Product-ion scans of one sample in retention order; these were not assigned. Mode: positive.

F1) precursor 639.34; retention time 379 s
639.41 999
639.16 36
636.44 36
630.08 42
615.27 38
600.01 38
574.83 41
552.16 48
470.94 35
464.90 38
432.85 37
392.85 37
363.30 41
359.21 48
332.99 37
301.22 40
300.20 34
287.14 44
242.85 36
216.10 38
166.09 37
143.59 41

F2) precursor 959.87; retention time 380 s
959.97 999
958.07 57
906.44 66
891.88 58
879.82 48
869.12 46
860.21 54
856.71 46
842.68 50
831.67 45
796.66 53
785.20 48
700.70 67
698.26 46
622.82 52
595.02 48
463.17 45
446.20 56
359.15 49
349.25 52
299.20 52
226.95 73

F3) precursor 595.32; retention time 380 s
595.38 999
575.78 36
549.79 36
525.17 46
511.40 38
476.85 39
422.86 39
327.12 41
315.19 36
313.14 36
300.17 37
299.20 136
298.26 36
284.16 38
271.16 45
262.19 36
256.11 37
253.10 40
246.11 48
173.08 41
132.99 40
87.64 39

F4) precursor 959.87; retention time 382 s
959.97 999
919.92 53
892.23 75
883.64 51
883.32 62
882.68 53
873.73 54
853.66 64
837.18 56
813.17 54
813.10 62
801.80 55
801.70 57
796.98 56
790.62 49
747.64 53
739.18 61
634.02 67
619.32 51
289.16 51
282.98 51
191.15 51

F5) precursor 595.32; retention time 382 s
595.38 999
595.11 49
539.90 58
530.59 47
487.83 45
485.09 49
462.92 49
434.93 48
407.20 52
317.14 47
315.19 52
301.14 88
299.20 73
287.17 47
276.15 47
260.00 53
256.31 57
235.13 48
215.15 50
214.13 52
165.55 44
127.58 50

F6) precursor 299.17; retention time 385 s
299.20 999
297.23 173
290.15 105
264.06 73
261.48 90
258.28 125
258.26 131
256.26 73
251.49 91
245.73 85
215.92 83
214.92 141
179.91 71
163.06 73
156.99 73
141.10 112
133.98 80
131.08 79
124.41 71
105.42 90
90.24 82
83.99 106

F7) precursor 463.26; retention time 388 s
463.30 999
457.59 43
444.01 48
416.34 46
403.23 50
378.21 55
372.16 42
356.91 55
350.36 50
341.20 43
337.17 124
334.13 59
313.18 59
303.37 42
295.20 42
288.89 44
266.25 43
202.04 52
199.10 57
186.09 48
173.05 53
171.06 48

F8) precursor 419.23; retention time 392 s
419.28 999
419.19 210
417.23 59
398.19 24
379.15 26
377.22 25
375.42 24
372.03 29
370.87 24
353.27 26
331.21 25
330.84 24
264.92 28
254.14 23
229.51 34
203.11 28
196.11 26
180.58 24
172.27 23
162.97 25
155.07 30
59.59 24

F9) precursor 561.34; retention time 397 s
561.40 999
543.28 43
542.85 46
539.59 39
530.65 42
524.78 53
489.49 60
444.94 49
424.90 51
414.80 39
390.16 39
371.24 42
356.91 64
351.12 39
324.55 42
292.88 43
288.92 41
265.84 45
220.92 39
212.08 40
159.97 45
155.10 45

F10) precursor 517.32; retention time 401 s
517.47 43
517.37 999
515.26 67
507.49 56
498.59 43
492.31 41
491.20 49
441.84 41
430.28 40
408.76 40
401.96 44
381.89 50
371.16 42
367.19 46
362.93 56
330.42 47
269.42 43
266.10 47
242.93 41
226.95 43
191.14 40
56.42 43

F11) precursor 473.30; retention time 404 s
473.35 999
447.21 42
429.97 48
416.74 43
411.74 44
385.27 45
364.16 43
343.23 42
333.24 47
328.90 44
323.22 46
304.78 58
292.91 44
266.11 41
250.07 44
226.95 42
220.88 45
182.03 44
181.16 50
174.82 44
117.09 46
111.08 45

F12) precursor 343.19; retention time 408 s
343.23 999
343.19 87
343.13 187
341.27 545
341.20 193
321.97 80
321.40 91
318.14 78
305.00 80
291.89 84
290.58 91
279.15 78
277.22 98
263.12 78
257.90 80
248.89 87
240.24 96
235.13 78
183.07 87
136.13 82
135.09 98
107.97 80

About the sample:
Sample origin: Cyanobacteria
Mass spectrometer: maXis
Preparation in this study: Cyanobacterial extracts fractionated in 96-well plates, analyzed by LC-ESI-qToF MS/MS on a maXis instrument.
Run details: method: LC-ESI-qToF MS/MS, maXis
Project: Cyanobacteria
